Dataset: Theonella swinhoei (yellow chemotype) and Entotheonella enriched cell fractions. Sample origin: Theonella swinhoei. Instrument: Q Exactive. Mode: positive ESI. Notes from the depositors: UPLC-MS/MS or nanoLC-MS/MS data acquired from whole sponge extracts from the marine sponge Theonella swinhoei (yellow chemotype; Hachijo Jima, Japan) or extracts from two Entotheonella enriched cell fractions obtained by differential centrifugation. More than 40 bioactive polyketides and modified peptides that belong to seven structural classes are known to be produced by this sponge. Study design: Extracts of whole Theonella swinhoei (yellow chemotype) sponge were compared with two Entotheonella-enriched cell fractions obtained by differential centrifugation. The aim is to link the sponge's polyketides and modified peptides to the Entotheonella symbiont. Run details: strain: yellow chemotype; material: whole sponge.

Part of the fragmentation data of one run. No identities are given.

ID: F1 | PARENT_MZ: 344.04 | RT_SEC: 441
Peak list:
89.0603 1487, 98.9847 10000, 116.9951 140, 133.0861 1055, 174.9922 3792, 176.9891 787, 177.1120 207, 251.0001 528,
252.9969 278

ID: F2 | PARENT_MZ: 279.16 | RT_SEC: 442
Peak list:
81.0009 446, 90.9483 373, 109.0319 497, 113.0601 506, 118.9429 1729, 136.9533 1390, 149.0234 9702, 150.0267 926,
160.9896 4460, 177.0051 488, 179.0002 10000, 180.0027 622, 226.8935 436, 230.8685 353

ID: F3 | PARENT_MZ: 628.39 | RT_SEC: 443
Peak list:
133.0861 2316, 149.0961 430, 151.1117 1270, 177.0908 603, 177.1122 641, 179.1066 2284, 195.1017 1216, 197.1173 6240,
198.1207 765, 227.2006 895, 239.1277 4790, 240.1313 952, 241.1433 10000, 242.1466 1582

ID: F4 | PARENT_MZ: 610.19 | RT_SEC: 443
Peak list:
133.0860 2018, 163.0753 1669, 181.0859 1254, 207.1015 1063, 225.1120 10000, 239.0947 2301, 239.1272 760, 241.1433 933,
285.0092 3521, 286.0095 811, 299.0614 2274, 355.0696 4197, 356.0702 1331, 418.9951 831

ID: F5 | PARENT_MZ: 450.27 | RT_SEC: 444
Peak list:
98.9847 1748, 106.0523 658, 113.0601 1969, 133.0861 1774, 151.1117 741, 167.0704 543, 177.0910 988, 179.1067 1656,
195.1017 4336, 196.1051 649, 197.1173 8354, 239.1277 10000, 240.1311 1533, 241.1433 9092

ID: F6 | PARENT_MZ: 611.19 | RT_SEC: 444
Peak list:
133.0860 1525, 163.0753 1776, 179.1067 670, 181.0860 1052, 207.1016 1155, 225.1121 10000, 226.1154 943, 239.0948 1120,
241.1435 892, 269.1382 652, 285.0095 1929, 299.0617 1255, 355.0696 2076, 356.0700 780

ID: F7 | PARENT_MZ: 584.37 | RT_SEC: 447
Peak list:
133.0861 2120, 151.1118 1086, 169.1223 488, 177.0911 502, 177.1125 500, 179.1067 2067, 195.1017 1307, 197.1173 6670,
198.1208 784, 227.2004 689, 239.1277 4675, 240.1313 845, 241.1434 10000, 242.1467 1606

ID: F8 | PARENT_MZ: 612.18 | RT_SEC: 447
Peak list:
133.0861 1493, 163.0753 1821, 181.0860 903, 181.1223 657, 207.1016 1290, 225.1121 10000, 226.1154 1312, 239.0947 1617,
285.0094 2581, 286.0096 732, 299.0615 1534, 355.0695 2705, 356.0701 1356, 357.0680 860

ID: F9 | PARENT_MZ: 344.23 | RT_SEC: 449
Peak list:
89.0603 1083, 98.9847 10000, 116.9950 146, 133.0861 779, 174.9922 3682, 176.9892 779, 177.1120 136, 251.0001 503,
252.9970 304

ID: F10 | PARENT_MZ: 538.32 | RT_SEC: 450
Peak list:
113.0600 1243, 133.0860 1290, 149.0450 1273, 167.0555 3162, 179.1066 1246, 195.1016 1759, 197.1173 4832, 239.1276 5454,
241.1433 6675, 299.0615 10000, 300.0619 4036, 301.0591 2708, 344.9760 1958, 359.0284 1191

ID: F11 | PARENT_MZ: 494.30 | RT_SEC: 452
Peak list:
113.0600 2585, 133.0860 3428, 141.0910 444, 149.0962 505, 151.1119 1027, 177.0909 959, 177.1122 699, 179.1067 2173,
195.1017 3708, 197.1173 8613, 239.1277 8853, 240.1311 1295, 241.1433 10000, 477.8221 508

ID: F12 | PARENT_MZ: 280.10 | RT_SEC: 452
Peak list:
72.9378 287, 90.9482 438, 113.0601 435, 118.9429 1772, 136.9533 1460, 149.0234 10000, 150.0267 947, 160.9895 4114,
177.0049 407, 179.0002 9697, 180.0027 697, 197.0108 343, 226.8935 533, 230.8683 361

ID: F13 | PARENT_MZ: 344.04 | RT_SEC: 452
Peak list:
89.0603 1186, 98.9847 10000, 116.9951 139, 133.0861 836, 174.9922 3840, 176.9891 810, 177.1122 147, 251.0000 533,
252.9969 296

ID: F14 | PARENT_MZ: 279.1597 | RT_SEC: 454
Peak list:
57.0708 1542, 72.9378 395, 81.0009 449, 90.9483 684, 109.0320 478, 113.0601 406, 118.9429 4778, 136.9533 3687,
149.0234 9351, 150.0267 878, 160.9896 4727, 177.0050 491, 179.0002 10000, 180.0026 619

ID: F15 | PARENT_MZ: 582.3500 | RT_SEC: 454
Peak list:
133.0860 2072, 149.0962 513, 151.1117 948, 169.1220 398, 177.0910 1021, 177.1121 482, 179.1066 2057, 195.1016 2228,
197.1172 6567, 227.2005 563, 239.1277 8110, 240.1311 1329, 241.1432 10000, 285.1694 373

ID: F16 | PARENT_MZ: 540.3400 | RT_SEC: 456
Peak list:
113.0601 2410, 133.0860 1779, 151.1118 1132, 167.0556 939, 179.1067 2162, 195.1017 1735, 197.1173 7446, 198.1206 1017,
239.1277 4778, 241.1434 10000, 242.1467 1588, 299.0616 1797, 300.0620 1301, 301.0594 2462

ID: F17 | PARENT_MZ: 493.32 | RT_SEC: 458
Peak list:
106.0522 410, 113.0601 836, 121.1014 383, 133.0860 3645, 141.0909 902, 149.0961 591, 167.0702 415, 177.0909 1105,
177.1122 872, 195.1016 4197, 196.1048 438, 209.1535 531, 239.1276 10000, 240.1310 1240

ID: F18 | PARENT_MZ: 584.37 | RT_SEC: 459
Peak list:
133.0861 1860, 151.1118 1145, 169.1223 454, 177.0910 562, 177.1124 498, 179.1067 2107, 195.1017 1368, 197.1173 6636,
198.1208 867, 227.2004 605, 239.1278 4744, 240.1312 895, 241.1434 10000, 242.1466 1553

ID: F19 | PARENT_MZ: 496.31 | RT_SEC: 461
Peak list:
113.0600 3018, 133.0860 2383, 151.1117 1257, 169.1221 474, 177.0909 662, 177.1124 512, 179.1066 2335, 195.1016 2195,
197.1172 8721, 198.1206 1237, 239.1277 5591, 240.1310 1124, 241.1433 10000, 242.1467 1667

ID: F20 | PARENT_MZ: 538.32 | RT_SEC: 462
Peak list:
133.0860 945, 149.0448 1234, 167.0555 3186, 179.1066 1179, 195.1016 1628, 197.1172 4055, 239.0952 955, 239.1277 4565,
241.1433 5688, 299.0614 10000, 300.0619 3579, 301.0591 2615, 344.9760 1882, 359.0277 1042

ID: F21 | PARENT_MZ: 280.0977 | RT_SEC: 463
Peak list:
57.0707 1576, 72.9378 410, 90.9482 876, 113.0601 428, 118.9429 4668, 136.9533 4175, 149.0234 9614, 150.0267 966,
160.9895 4443, 177.0051 399, 179.0001 10000, 180.0025 696, 226.8936 509, 230.8683 316

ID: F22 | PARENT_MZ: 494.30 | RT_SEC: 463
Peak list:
113.0600 2245, 133.0860 3743, 141.0909 643, 149.0963 588, 151.1117 1036, 169.1221 498, 177.0909 1050, 177.1122 845,
179.1066 2117, 195.1016 4275, 197.1172 8477, 239.1276 9678, 240.1310 1589, 241.1432 10000

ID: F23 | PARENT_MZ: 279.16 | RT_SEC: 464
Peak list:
81.0008 301, 90.9482 302, 109.0319 338, 113.0600 270, 118.9428 1633, 136.9532 1342, 149.0234 7153, 150.0267 695,
160.9895 4229, 161.9919 242, 177.0050 488, 179.0001 10000, 180.0026 606, 197.0108 347

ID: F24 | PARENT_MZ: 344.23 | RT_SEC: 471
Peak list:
89.0603 1136, 98.9847 10000, 116.9951 129, 133.0860 830, 174.9922 3711, 176.9891 767, 177.1119 138, 251.0001 543,
252.9969 303

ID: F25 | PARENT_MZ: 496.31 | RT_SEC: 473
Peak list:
113.0600 2871, 133.0860 2062, 149.0959 534, 151.1118 1039, 169.1222 537, 177.0909 807, 179.1066 2257, 195.1016 2954,
197.1173 8828, 198.1205 1097, 239.1276 7271, 240.1311 1453, 241.1433 10000, 242.1465 1906

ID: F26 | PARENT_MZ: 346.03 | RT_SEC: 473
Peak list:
89.0603 825, 98.9846 10000, 113.0601 124, 116.9950 123, 133.0860 555, 174.9922 3015, 175.9957 111, 176.9891 1199,
177.1120 112, 251.0000 325, 252.9969 327

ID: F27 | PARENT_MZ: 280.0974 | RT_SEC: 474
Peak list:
57.0707 1774, 72.9378 378, 90.9482 818, 113.0600 373, 118.9429 4946, 136.9532 4109, 149.0234 10000, 150.0267 1016,
160.9895 4541, 177.0050 403, 179.0001 9917, 180.0026 792, 197.0107 328, 226.8934 466

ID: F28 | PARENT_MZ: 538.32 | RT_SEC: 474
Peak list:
113.0600 1057, 133.0860 1073, 149.0448 1376, 167.0555 2952, 179.1066 1204, 195.1016 1628, 197.1172 4124, 239.1274 4949,
241.1432 5835, 299.0614 10000, 300.0620 3674, 301.0591 2507, 344.9760 1991, 359.0278 1105

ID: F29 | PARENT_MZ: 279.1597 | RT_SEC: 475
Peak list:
57.0707 1714, 72.9378 405, 81.0009 521, 90.9483 737, 109.0319 471, 118.9429 4749, 136.9533 3809, 149.0233 10000,
150.0266 943, 160.9895 4656, 177.0049 496, 179.0001 9775, 180.0026 605, 226.8936 397

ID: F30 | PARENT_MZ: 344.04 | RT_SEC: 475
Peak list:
89.0603 1780, 98.9846 10000, 101.0238 103, 116.9951 145, 127.0756 177, 133.0860 1283, 174.9922 3816, 176.9891 820,
177.1121 270, 251.0000 520, 252.9968 309

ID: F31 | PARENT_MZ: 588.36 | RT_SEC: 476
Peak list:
125.0000 2300, 133.0860 10000, 134.0894 867, 157.0861 1556, 165.0911 3916, 169.0261 1832, 173.0598 4348, 175.0755 3848,
177.1124 2124, 209.1172 934, 217.0865 978, 219.1017 2234, 239.1274 1309, 241.1435 893

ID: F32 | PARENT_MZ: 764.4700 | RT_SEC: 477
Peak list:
269.1613 663, 304.1286 541, 365.1950 512, 521.2477 459, 669.3140 696, 687.3232 620, 697.3113 806, 714.3352 1781,
715.3289 1586, 716.3277 511, 732.3454 10000, 733.3488 4685, 734.3505 1244, 746.3651 684

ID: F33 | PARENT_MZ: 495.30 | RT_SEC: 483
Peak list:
113.0600 1364, 133.0860 1281, 149.0961 662, 151.1117 750, 177.0911 1256, 179.1066 1459, 195.1016 4062, 196.1050 568,
197.1173 5674, 198.1207 520, 239.1277 10000, 240.1311 1714, 241.1433 6768, 242.1467 924

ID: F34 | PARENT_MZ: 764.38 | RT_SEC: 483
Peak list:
269.1608 690, 304.1289 568, 365.1927 496, 669.3138 714, 687.3228 729, 697.3085 855, 714.3349 1886, 715.3285 1553,
716.3270 592, 732.3458 10000, 733.3488 4580, 734.3493 1229, 746.3601 552, 764.3707 1766

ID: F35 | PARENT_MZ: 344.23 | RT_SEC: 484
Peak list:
89.0603 1213, 98.9847 10000, 116.9951 157, 127.0757 123, 133.0860 849, 174.9922 3745, 176.9891 797, 177.1121 159,
251.0000 541, 252.9969 294

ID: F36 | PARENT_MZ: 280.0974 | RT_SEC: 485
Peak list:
57.0707 1470, 72.9378 393, 90.9483 772, 113.0601 366, 118.9429 5127, 136.9532 4146, 149.0234 9756, 150.0267 958,
160.9895 4485, 177.0050 383, 179.0001 10000, 180.0026 751, 197.0109 336, 226.8933 399

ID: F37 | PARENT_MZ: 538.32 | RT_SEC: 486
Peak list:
113.0600 1520, 133.0860 1582, 149.0449 1371, 167.0555 2827, 179.1067 1499, 195.1016 2722, 197.1173 5781, 239.1277 7842,
240.1311 1362, 241.1433 8135, 299.0615 10000, 300.0623 3479, 301.0593 2469, 344.9758 1982

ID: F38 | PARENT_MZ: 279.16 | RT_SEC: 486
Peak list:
81.0008 441, 90.9482 363, 109.0319 459, 113.0600 310, 118.9428 1742, 136.9532 1285, 149.0233 9922, 150.0266 972,
160.9894 4443, 177.0049 491, 179.0000 10000, 180.0024 629, 197.0107 390, 226.8935 315

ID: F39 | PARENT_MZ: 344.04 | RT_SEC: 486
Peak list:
89.0603 1416, 98.9846 10000, 116.9949 137, 127.0756 136, 133.0860 969, 174.9922 3762, 176.9890 791, 177.1120 177,
250.9999 529, 252.9970 316

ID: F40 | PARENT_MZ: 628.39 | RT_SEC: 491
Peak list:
133.0860 1978, 151.1117 1327, 169.1227 440, 177.0909 655, 177.1122 571, 179.1066 2474, 195.1017 1316, 197.1172 6318,
198.1207 867, 227.2004 575, 239.1277 5210, 240.1311 1034, 241.1433 10000, 242.1466 1694

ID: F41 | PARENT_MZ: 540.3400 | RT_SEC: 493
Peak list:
113.0601 2180, 133.0860 1736, 151.1118 1039, 179.1066 2059, 195.1016 2131, 197.1172 6899, 198.1206 951, 239.1276 5996,
240.1310 1179, 241.1433 10000, 242.1466 1613, 299.0617 966, 300.0623 764, 301.0591 1243

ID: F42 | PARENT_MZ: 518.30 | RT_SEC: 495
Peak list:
133.0860 4417, 149.0448 1051, 167.0556 3098, 173.0597 1879, 175.0755 3096, 177.1123 1025, 181.0859 1792, 219.1016 957,
239.0946 974, 281.0505 861, 299.0614 10000, 300.0620 2281, 344.9761 2532, 359.0281 1061

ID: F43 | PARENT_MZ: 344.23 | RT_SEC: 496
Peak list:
89.0603 1172, 98.9847 10000, 116.9951 128, 127.0756 143, 133.0861 857, 174.9922 3806, 176.9890 773, 177.1120 180,
250.9999 483, 252.9968 308

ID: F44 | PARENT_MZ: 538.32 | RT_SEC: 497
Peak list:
113.0599 1527, 133.0859 2144, 167.0555 1578, 177.0909 997, 179.1065 1593, 195.1015 3198, 197.1171 5933, 239.1275 10000,
240.1308 1580, 241.1431 8271, 299.0613 5347, 300.0618 1921, 301.0588 1606, 344.9756 1011

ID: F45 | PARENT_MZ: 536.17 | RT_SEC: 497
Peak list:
133.0860 1858, 149.0449 1271, 167.0555 2676, 177.0909 695, 195.1016 2554, 239.0953 814, 239.1276 7388, 281.0504 709,
299.0614 10000, 300.0619 2593, 301.0592 1136, 344.9761 2009, 359.0281 1208, 415.0364 1141

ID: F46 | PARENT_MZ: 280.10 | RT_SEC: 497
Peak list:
90.9482 403, 113.0600 300, 118.9428 1804, 136.9532 1541, 149.0233 8271, 150.0266 820, 160.9894 4250, 161.9918 270,
177.0047 382, 179.0000 10000, 180.0026 691, 197.0106 338, 226.8933 346, 230.8682 283

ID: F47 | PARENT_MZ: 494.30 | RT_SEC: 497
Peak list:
106.0524 246, 113.0600 1675, 123.1170 308, 133.0860 1217, 151.1117 961, 169.1223 422, 177.0909 364, 177.1122 291,
179.1066 2056, 195.1017 1241, 197.1172 8452, 239.1276 3152, 240.1310 471, 241.1431 10000

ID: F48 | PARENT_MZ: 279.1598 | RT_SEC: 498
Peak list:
57.0707 1726, 72.9378 375, 81.0009 468, 90.9482 654, 109.0319 578, 118.9429 4443, 136.9532 3435, 149.0233 10000,
150.0266 944, 160.9895 4258, 177.0050 412, 179.0001 9204, 180.0025 547, 226.8933 388

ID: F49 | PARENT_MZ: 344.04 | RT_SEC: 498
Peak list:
89.0603 1473, 98.9846 10000, 116.9950 159, 127.0755 227, 133.0860 1104, 174.9921 3838, 176.9890 773, 177.1120 215,
250.9999 503, 252.9967 286

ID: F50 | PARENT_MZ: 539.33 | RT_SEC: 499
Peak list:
113.0600 1697, 133.0860 2559, 151.1117 1019, 177.0909 1130, 179.1065 2072, 195.1016 3455, 197.1172 7261, 239.1276 9668,
240.1310 1573, 241.1432 10000, 242.1465 1292, 299.0613 2229, 300.0620 1682, 301.0590 1346

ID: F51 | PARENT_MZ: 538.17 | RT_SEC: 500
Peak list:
113.0600 916, 133.0860 1808, 167.0555 1396, 177.0910 1033, 179.1066 1201, 195.1015 3489, 197.1171 4314, 239.1276 10000,
240.1309 1552, 241.1432 6196, 299.0613 4453, 300.0619 1581, 301.0589 1099, 344.9755 933

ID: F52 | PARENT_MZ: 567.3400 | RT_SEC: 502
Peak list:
133.0860 3967, 151.1117 2109, 177.0909 1100, 177.1122 976, 179.1066 3435, 195.1016 1359, 197.1172 5762, 198.1206 879,
225.1119 924, 239.1277 5576, 240.1311 1261, 241.1433 10000, 242.1466 1638, 425.8274 857

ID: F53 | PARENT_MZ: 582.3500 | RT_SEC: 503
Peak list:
133.0860 1935, 149.0962 636, 151.1117 1005, 169.1224 461, 177.0910 1069, 177.1122 477, 179.1066 1986, 195.1016 2971,
196.1053 445, 197.1173 6514, 239.1277 9482, 240.1310 1648, 241.1433 10000, 283.1532 414

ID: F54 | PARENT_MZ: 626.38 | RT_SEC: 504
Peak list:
133.0860 1838, 149.0961 699, 151.1117 1063, 177.0909 1061, 177.1121 521, 179.1066 2002, 195.1016 2515, 197.1172 5620,
225.0429 411, 239.0951 504, 239.1276 9263, 240.1312 1445, 241.1432 10000, 283.1528 428

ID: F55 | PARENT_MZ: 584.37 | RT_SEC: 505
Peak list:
133.0860 1842, 149.0962 390, 151.1118 1122, 169.1224 470, 177.0910 682, 177.1123 490, 179.1066 2163, 195.1017 1559,
197.1173 6616, 198.1206 858, 239.1277 5620, 240.1311 1070, 241.1433 10000, 242.1467 1427

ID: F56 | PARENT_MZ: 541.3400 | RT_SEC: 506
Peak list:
113.0600 1877, 133.0860 1360, 151.1118 1130, 169.1222 405, 173.0597 476, 179.1067 2050, 195.1016 1041, 196.1051 675,
197.1173 6968, 198.1208 1024, 239.1277 2399, 240.1311 2603, 241.1434 10000, 242.1467 1853

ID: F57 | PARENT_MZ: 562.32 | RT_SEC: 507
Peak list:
131.0705 768, 133.0860 10000, 134.0893 615, 147.1016 588, 173.0598 6460, 174.0632 887, 175.0754 8843, 176.0789 1173,
177.1122 2803, 201.0912 2296, 217.0860 1562, 219.1016 3411, 239.1271 551, 547.3133 798

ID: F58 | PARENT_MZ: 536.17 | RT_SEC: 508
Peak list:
133.0860 829, 149.0449 382, 149.0961 543, 167.0555 581, 177.0910 1031, 195.1016 3467, 239.1276 10000, 283.1537 365,
299.0614 2517, 300.0619 647, 301.0588 314, 344.9759 527, 359.0278 291, 415.0362 313

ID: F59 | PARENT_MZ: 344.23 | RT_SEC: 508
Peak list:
89.0603 1198, 98.9847 10000, 116.9950 145, 127.0757 153, 133.0861 913, 174.9922 3872, 176.9891 757, 177.1121 179,
251.0000 486, 252.9970 295

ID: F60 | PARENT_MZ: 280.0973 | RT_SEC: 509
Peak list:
57.0707 1605, 72.9378 385, 90.9483 793, 113.0600 392, 118.9429 5186, 136.9533 3765, 149.0234 10000, 150.0267 921,
160.9895 4478, 177.0048 374, 179.0002 9844, 180.0027 720, 197.0107 366, 226.8935 374

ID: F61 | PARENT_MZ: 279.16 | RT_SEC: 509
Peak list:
81.0008 315, 90.9482 319, 109.0318 335, 113.0600 300, 118.9428 1744, 136.9532 1357, 149.0233 7432, 150.0266 654,
160.9894 4470, 177.0049 508, 179.0000 10000, 180.0025 637, 197.0106 365, 226.8935 292

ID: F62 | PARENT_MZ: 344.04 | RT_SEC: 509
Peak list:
89.0603 1101, 98.9846 10000, 116.9950 152, 127.0755 147, 133.0860 786, 174.9921 3755, 176.9890 804, 177.1119 154,
250.9999 520, 252.9968 315

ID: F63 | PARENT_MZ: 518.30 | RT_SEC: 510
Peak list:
133.0860 4480, 149.0449 1290, 167.0556 3271, 173.0598 2363, 175.0754 3501, 177.1123 1094, 201.0909 1292, 219.1015 986,
239.0948 868, 281.0500 756, 299.0615 10000, 300.0620 2341, 344.9762 2566, 359.0284 990

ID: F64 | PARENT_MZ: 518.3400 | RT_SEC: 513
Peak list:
113.0600 781, 133.0860 3789, 149.0449 1406, 167.0556 3105, 173.0598 1814, 175.0754 3003, 177.1123 957, 201.0910 1239,
219.1016 873, 239.0948 847, 299.0615 10000, 300.0619 2532, 344.9761 2744, 359.0277 1030

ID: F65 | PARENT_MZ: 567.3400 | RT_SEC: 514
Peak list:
133.0860 3484, 149.0962 779, 151.1117 2039, 169.1224 762, 177.0910 1163, 177.1124 754, 179.1066 3372, 195.1016 1671,
197.1173 5591, 198.1207 831, 239.1277 6890, 240.1312 1247, 241.1433 10000, 242.1467 1615

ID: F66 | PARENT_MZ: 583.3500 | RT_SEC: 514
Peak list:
133.0860 2045, 149.0962 574, 151.1118 1105, 169.1225 386, 177.0910 933, 177.1122 522, 179.1067 1940, 195.1017 2369,
197.1173 6152, 198.1206 602, 239.1277 8120, 240.1311 1426, 241.1433 10000, 242.1468 1110

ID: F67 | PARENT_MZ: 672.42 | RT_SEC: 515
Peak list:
149.0963 410, 151.1117 1343, 169.1223 464, 177.0908 748, 177.1121 459, 179.1066 2290, 195.1016 1188, 197.1172 5845,
198.1204 684, 239.1276 5215, 240.1309 969, 241.1433 10000, 242.1465 1599, 285.1693 467

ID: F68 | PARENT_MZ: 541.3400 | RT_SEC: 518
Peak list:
113.0600 1704, 123.1169 277, 133.0860 1008, 151.1118 1168, 169.1224 508, 173.0596 277, 177.1126 283, 179.1066 2275,
180.1098 268, 197.1173 7710, 198.1206 1081, 240.1310 264, 241.1433 10000, 242.1466 1691

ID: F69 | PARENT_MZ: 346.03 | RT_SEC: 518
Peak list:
89.0603 918, 98.9846 10000, 113.0601 102, 116.9951 144, 133.0860 627, 174.9922 2917, 175.9957 134, 176.9891 1191,
177.1120 113, 251.0001 303, 252.9969 316

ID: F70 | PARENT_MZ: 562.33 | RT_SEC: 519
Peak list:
131.0705 542, 133.0860 10000, 147.1016 967, 173.0598 5962, 174.0632 874, 175.0755 8770, 176.0788 1079, 177.1122 2491,
201.0912 2644, 217.0860 1404, 219.1017 3064, 367.2130 468, 545.2943 595, 547.3126 822

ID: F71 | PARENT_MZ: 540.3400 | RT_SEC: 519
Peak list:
113.0600 1703, 133.0860 1053, 151.1118 1127, 169.1223 443, 179.1067 2332, 180.1100 326, 195.1016 391, 197.1172 7700,
198.1206 1121, 239.1276 1114, 241.1433 10000, 242.1468 1610, 299.0616 431, 301.0588 529

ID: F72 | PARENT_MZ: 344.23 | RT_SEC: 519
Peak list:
89.0603 1185, 98.9847 10000, 116.9953 115, 133.0861 829, 174.9922 3674, 176.9891 793, 177.1122 154, 251.0000 546,
252.9971 270

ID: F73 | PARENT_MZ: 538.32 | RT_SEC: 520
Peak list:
113.0600 1210, 133.0860 920, 149.0448 502, 151.1117 936, 167.0556 997, 169.1223 467, 179.1066 2218, 197.1172 7656,
239.1274 1504, 241.1432 10000, 299.0613 3557, 300.0619 1354, 301.0591 820, 344.9755 726

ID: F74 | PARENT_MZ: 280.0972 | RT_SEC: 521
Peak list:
57.0707 1610, 72.9378 346, 90.9482 746, 113.0600 480, 118.9428 4451, 136.9532 3569, 149.0233 10000, 150.0267 1065,
160.9895 3970, 177.0048 350, 179.0001 9058, 180.0026 603, 226.8933 424, 230.8683 340

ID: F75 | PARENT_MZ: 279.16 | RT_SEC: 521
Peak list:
81.0008 340, 90.9482 357, 109.0320 381, 113.0601 321, 118.9428 1716, 136.9532 1423, 149.0233 7427, 150.0266 720,
160.9895 4490, 177.0050 500, 179.0001 10000, 180.0026 604, 197.0107 395, 226.8934 284

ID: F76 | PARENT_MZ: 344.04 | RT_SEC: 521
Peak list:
89.0603 1774, 90.0636 126, 98.9846 10000, 101.0237 107, 116.9951 145, 133.0860 1323, 174.9921 3823, 175.0753 148,
176.9891 782, 177.1121 249, 250.9999 546, 252.9969 312

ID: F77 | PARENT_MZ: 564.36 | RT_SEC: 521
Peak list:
121.1013 551, 133.0860 2496, 149.0960 961, 167.1065 286, 175.0754 1284, 177.0909 1606, 177.1120 577, 193.1222 426,
195.1015 2532, 196.1046 248, 201.0909 419, 219.1015 468, 239.1275 10000, 240.1308 1248

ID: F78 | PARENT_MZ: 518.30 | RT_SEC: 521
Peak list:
113.0600 878, 133.0860 4285, 149.0448 1143, 167.0557 2798, 173.0598 2491, 175.0754 3296, 177.1122 938, 201.0910 3643,
219.1016 1006, 281.0505 801, 299.0614 10000, 300.0619 2156, 344.9762 2712, 359.0283 973

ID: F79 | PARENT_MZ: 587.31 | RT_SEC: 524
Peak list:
133.0860 1547, 151.1119 479, 173.0597 967, 175.0754 554, 177.1122 350, 179.1066 791, 180.1100 462, 197.1173 2151,
198.1207 1332, 219.1016 270, 241.1434 3171, 242.1468 2656, 243.1489 370, 587.3037 10000

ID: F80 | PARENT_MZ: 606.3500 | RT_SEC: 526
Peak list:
133.0860 9727, 147.1015 887, 173.0598 6924, 174.0630 1164, 175.0754 10000, 176.0788 1337, 177.1123 3013, 201.0911 2305,
217.0860 1837, 219.1017 3955, 239.1273 963, 325.1642 901, 591.3393 1066, 604.2791 1013

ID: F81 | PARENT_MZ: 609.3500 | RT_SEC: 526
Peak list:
133.0860 3069, 167.0556 1912, 179.1066 1400, 197.1172 2484, 239.0949 5220, 239.1274 5620, 241.1433 4641, 285.0094 7495,
286.0096 1209, 299.0615 5039, 344.9763 1219, 355.0695 10000, 356.0701 2361, 418.9948 2279

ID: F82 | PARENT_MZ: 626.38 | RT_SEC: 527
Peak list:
133.0860 1794, 149.0961 687, 151.1117 916, 177.0911 1086, 177.1124 438, 179.1067 1758, 195.1016 2625, 197.1173 5078,
239.1277 10000, 240.1310 1627, 241.1433 8652, 283.1529 435, 285.1685 401, 325.1639 405

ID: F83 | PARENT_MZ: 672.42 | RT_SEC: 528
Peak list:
149.0961 515, 151.1117 1293, 169.1222 435, 177.0909 739, 177.1121 438, 179.1066 2283, 195.1017 1306, 197.1172 5537,
198.1206 675, 239.1277 5654, 240.1312 999, 241.1432 10000, 242.1464 1471, 285.1694 344

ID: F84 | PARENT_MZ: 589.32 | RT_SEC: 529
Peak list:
124.9999 139, 133.0859 1174, 165.0909 166, 173.0596 483, 175.0753 546, 177.1122 242, 197.1168 158, 217.0859 133,
219.1015 281, 241.1429 195, 242.1468 157, 243.1491 101, 587.3038 3362, 589.3188 10000

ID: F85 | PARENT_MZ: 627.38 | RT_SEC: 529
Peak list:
133.0860 1711, 149.0959 685, 151.1118 984, 169.1225 387, 177.0910 1059, 177.1121 406, 179.1065 2039, 195.1016 2197,
197.1172 5664, 198.1206 488, 239.1275 8794, 240.1310 1365, 241.1432 10000, 242.1466 1119

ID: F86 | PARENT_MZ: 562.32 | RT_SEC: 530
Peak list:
133.0860 9146, 147.1016 631, 173.0598 6777, 174.0632 1206, 175.0754 10000, 176.0788 1293, 177.1123 2153, 201.0909 4248,
202.0943 576, 217.0861 1663, 219.1017 3662, 241.1434 606, 545.2946 597, 547.3096 809

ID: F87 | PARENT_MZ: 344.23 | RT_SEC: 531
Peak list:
87.0446 102, 89.0603 1654, 98.9846 10000, 116.9951 157, 133.0860 1281, 174.9922 3723, 175.0756 152, 176.9891 809,
177.1122 239, 251.0000 519, 252.9970 291

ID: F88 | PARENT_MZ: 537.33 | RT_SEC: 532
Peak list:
113.0601 827, 133.0860 1389, 149.0449 1197, 167.0556 2893, 167.0703 1118, 239.0950 948, 239.1275 1575, 281.0507 844,
299.0616 10000, 300.0621 3096, 301.0591 1757, 344.9761 2019, 359.0281 1165, 415.0363 1016

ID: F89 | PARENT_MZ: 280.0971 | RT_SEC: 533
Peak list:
57.0707 1619, 72.9378 447, 90.9482 891, 113.0601 565, 118.9429 4937, 136.9532 4233, 148.9899 300, 149.0233 9873,
150.0267 991, 160.9895 4536, 177.0049 377, 179.0001 10000, 180.0025 714, 226.8934 426

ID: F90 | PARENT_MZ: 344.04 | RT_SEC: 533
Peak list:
89.0603 1301, 98.9846 10000, 116.9950 155, 133.0860 978, 174.9921 3860, 175.0751 135, 176.9890 790, 177.1119 188,
250.9999 537, 252.9967 297

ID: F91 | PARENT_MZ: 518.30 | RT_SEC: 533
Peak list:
113.0601 1076, 133.0860 4966, 149.0449 1243, 167.0556 2925, 167.0703 1488, 173.0597 3230, 175.0754 4351, 177.1122 1186,
201.0909 1412, 219.1016 1175, 299.0614 10000, 300.0619 2487, 344.9760 2788, 359.0279 971
